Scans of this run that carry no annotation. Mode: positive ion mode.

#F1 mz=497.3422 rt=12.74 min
184.074	100
185.076	10
497.343	10

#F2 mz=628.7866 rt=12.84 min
250.126	100
251.128	21
252.120	9
266.122	13
268.137	9
278.120	36
349.231	8
354.188	8
372.200	15
386.214	11
410.214	10
428.228	13
456.218	21
474.231	23
475.233	10
574.336	9
592.343	30
593.344	10
594.334	11
610.355	40
611.359	16
612.359	9

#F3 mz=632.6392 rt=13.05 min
222.094	6
250.126	100
251.130	16
252.122	7
278.120	29
279.122	5
354.189	16
372.197	11
382.184	7
424.194	9
442.202	17
443.204	6
454.239	6
460.213	14
495.477	6
496.337	13
578.329	16
579.331	8
596.341	22
597.342	10
614.352	19
615.355	9

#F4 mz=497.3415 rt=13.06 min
184.074	100
185.076	7
258.111	11
313.274	13
314.275	4
478.329	18
479.331	6
497.343	25

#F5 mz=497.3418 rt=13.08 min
184.074	100
185.077	12
258.109	12
313.273	19
478.328	16
497.342	26

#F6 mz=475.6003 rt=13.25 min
159.117	42
169.102	40
173.133	57
183.117	44
185.132	40
187.148	42
197.132	75
199.148	47
201.164	54
209.132	57
211.148	74
213.163	45
223.148	40
225.164	73
229.158	40
285.148	71
287.163	39
297.185	48
303.158	40
343.190	49
439.283	81
457.294	100

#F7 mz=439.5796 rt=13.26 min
171.117	79
183.117	65
185.132	63
187.148	74
189.163	53
195.117	69
197.134	57
199.149	64
209.131	100
211.148	64
213.165	93
221.131	47
223.147	95
237.162	63
239.178	63
249.163	68
253.195	63
263.178	55
278.204	43
293.226	53
353.210	82
421.273	65

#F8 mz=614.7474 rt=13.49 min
222.131	5
250.126	100
251.130	17
252.124	4
266.122	5
267.126	5
268.137	28
278.121	29
296.130	6
354.189	5
372.198	7
414.208	4
442.204	29
443.206	9
460.214	53
461.218	16
462.217	5
578.329	15
579.331	8
596.339	79
597.342	35
598.341	10

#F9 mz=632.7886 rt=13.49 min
250.127	100
251.129	15
266.121	6
268.136	24
278.121	21
296.131	4
372.198	5
442.204	22
443.207	7
460.215	43
461.218	12
578.328	11
579.332	6
596.341	60
597.343	23
598.344	7
614.350	27
615.353	11

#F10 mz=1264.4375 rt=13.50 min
460.214	5
596.340	46
597.343	18
598.342	5
614.351	100
615.354	40
616.353	11

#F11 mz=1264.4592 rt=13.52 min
596.341	39
597.343	16
598.342	5
614.351	100
615.354	37
616.352	11

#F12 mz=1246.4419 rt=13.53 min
596.339	20
597.342	7
614.350	100
615.353	39
616.353	11

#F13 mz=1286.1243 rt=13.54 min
614.348	15
615.352	5
654.342	100
655.344	41
656.343	16

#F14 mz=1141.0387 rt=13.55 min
250.125	4
460.215	5
578.330	4
596.340	50
597.342	20
598.342	8
614.350	100
615.352	36
616.353	10
632.362	8

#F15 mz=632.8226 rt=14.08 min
250.126	100
251.129	19
266.121	16
267.126	7
268.136	17
278.121	40
296.131	9
354.188	18
372.199	19
400.193	9
402.209	13
430.202	10
442.203	11
460.214	18
560.319	16
561.320	7
578.328	53
579.331	19
596.340	71
597.343	28
598.342	10
614.349	9

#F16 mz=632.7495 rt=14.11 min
250.126	100
251.129	15
266.121	16
268.136	14
278.121	27
296.131	9
354.188	17
372.198	24
384.197	7
400.193	7
402.208	8
430.204	11
442.204	11
460.214	15
542.307	7
560.318	15
578.329	47
579.332	15
596.340	70
597.343	28
598.343	7
614.350	7

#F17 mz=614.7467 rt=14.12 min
250.126	91
251.130	16
266.120	15
267.126	10
268.135	12
278.122	28
296.133	9
354.188	28
372.196	24
384.198	8
402.207	12
430.204	18
442.203	8
460.215	20
461.216	11
560.318	18
561.319	9
578.328	60
579.333	22
596.339	100
597.342	39
598.342	17

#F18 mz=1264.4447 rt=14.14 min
578.327	10
579.331	5
596.340	100
597.342	37
598.342	10
614.350	59
615.353	23
616.353	9

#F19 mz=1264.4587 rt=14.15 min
250.126	5
268.137	4
578.329	11
579.330	6
596.339	100
597.343	42
598.341	9
614.351	63
615.354	26
616.351	9
632.361	37
633.363	17
634.361	6

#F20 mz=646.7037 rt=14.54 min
250.126	80
251.129	14
266.121	16
268.136	11
278.121	16
368.206	15
384.198	24
386.215	31
396.199	14
410.214	11
416.223	16
432.219	12
444.219	18
456.220	12
474.230	16
475.233	10
574.334	22
592.345	71
593.350	20
610.354	100
611.359	38
612.356	14

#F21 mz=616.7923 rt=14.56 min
250.126	82
251.130	12
266.121	9
267.127	6
268.136	29
278.121	16
296.132	8
320.130	7
372.198	9
426.209	35
427.213	11
444.220	100
445.222	32
446.221	10
544.323	5
562.333	10
563.338	8
580.345	25
581.348	14
598.355	68
599.358	31
600.358	8

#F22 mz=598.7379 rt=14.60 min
165.127	5
248.113	10
250.126	100
251.130	22
252.123	6
266.122	14
267.126	9
268.136	32
269.137	8
278.121	20
296.131	6
358.182	7
372.199	7
426.209	36
438.242	6
444.219	71
445.222	39
446.226	11
447.220	6
562.335	8
580.344	37
581.345	23

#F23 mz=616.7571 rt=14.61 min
250.126	93
251.129	14
266.121	10
267.125	5
268.137	26
269.139	7
278.121	17
296.130	8
372.199	9
398.213	8
408.198	5
426.209	36
427.212	10
444.220	100
445.223	34
446.221	8
562.334	9
580.344	22
581.348	10
598.355	68
599.358	28
600.356	8

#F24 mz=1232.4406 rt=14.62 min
250.127	5
444.219	22
445.223	9
562.331	6
580.346	21
581.349	8
598.355	100
599.358	43
600.358	11
601.356	4

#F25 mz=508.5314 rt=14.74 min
336.325	6
339.292	10
367.321	100
368.324	23

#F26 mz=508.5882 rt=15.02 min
293.282	4
336.325	12
367.320	100
368.324	22
369.326	5

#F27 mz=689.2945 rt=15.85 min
239.237	7
240.131	7
306.280	11
313.274	20
314.276	6
331.286	5
353.267	10
354.267	7
355.272	4
359.243	14
360.246	7
383.256	5
387.207	5
405.213	6
406.216	4
479.251	10
525.886	4
547.508	100
548.510	47
549.515	15
550.515	4
683.540	8

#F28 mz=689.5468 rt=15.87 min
239.237	8
240.130	6
240.241	4
306.279	8
313.273	15
331.284	7
353.268	5
354.270	4
359.245	9
359.746	7
360.242	7
383.255	4
387.203	6
405.214	7
479.248	10
481.246	5
547.508	100
548.512	51
549.512	14

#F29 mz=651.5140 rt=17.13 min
268.265	10
509.492	100
510.494	37
511.497	7

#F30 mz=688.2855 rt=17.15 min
306.280	13
395.257	10
531.479	5
547.508	100
548.510	39
549.513	12
636.523	5
650.508	14
651.514	4
660.529	6
661.532	6
685.466	16
686.466	11

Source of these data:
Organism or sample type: Sorangium cellulosum
Instrument: maXis 4G
Medium: A medium
Extract: culture extract
Method: SPL-MS2
Strain: So ceGT47
Title: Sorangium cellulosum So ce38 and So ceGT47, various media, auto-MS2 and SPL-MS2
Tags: myxobacteria, Sorangium cellulosum, SPL-MS2
Repository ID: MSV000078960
